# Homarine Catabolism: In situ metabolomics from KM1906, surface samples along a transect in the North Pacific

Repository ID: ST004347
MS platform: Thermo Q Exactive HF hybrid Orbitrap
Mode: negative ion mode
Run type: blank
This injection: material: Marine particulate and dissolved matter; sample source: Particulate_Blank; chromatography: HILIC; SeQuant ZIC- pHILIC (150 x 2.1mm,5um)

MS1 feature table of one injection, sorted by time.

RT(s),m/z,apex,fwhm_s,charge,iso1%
1106,174.974,8.1e4,52,-,-
1106,165.019,7.7e4,8,-,-
1106,215.083,7.1e4,11,-,-
1107,174.954,6.2e4,37,-,-
1108,114.019,9.0e4,20,-,-
1108,67.029,6.6e4,8,-,-
1108,94.029,6.5e4,18,-,-
1108,215.068,6.4e4,9,-,-
1109,227.034,1.1e5,4,-,-
1109,129.055,8.9e4,94,-,-
1109,138.913,7.6e4,34,-,-
1109,61.036,6.4e4,18,-,-
1110,180.958,8.3e4,39,-,-
1110,223.093,7.1e4,19,-,-
1110,124.045,6.3e4,10,-,-
1111,122.035,1.4e5,9,-,-
1111,63.961,5.8e4,61,-,-
1111,84.019,5.8e4,6,-,-
1112,178.915,1.7e5,10,-,-
1112,157.011,1.1e5,45,-,-
1113,156.000,1.7e5,81,-,-
1113,318.858,1.4e5,15,-,-
1113,212.133,8.5e4,14,-,-
1113,108.056,5.7e4,8,-,-
1114,340.828,6.0e4,8,-,-
1115,227.031,1.0e5,23,-,-
1115,193.973,8.2e4,53,-,-
1115,272.884,7.6e4,20,-,-
1115,134.071,7.3e4,10,-,-
1115,107.037,6.7e4,5,-,-
1115,134.984,5.0e4,12,-,-
1116,118.040,2.0e5,22,-,-
1116,173.083,8.5e4,24,-,-
1116,146.024,6.8e4,38,-,-
1116,203.093,6.2e4,5,-,-
1117,138.093,1.4e5,16,-,-
1117,173.977,6.2e4,22,-,-
1118,115.003,8.3e4,9,-,-
1118,109.941,8.0e4,44,-,-
1118,264.943,4.4e4,5,-,-
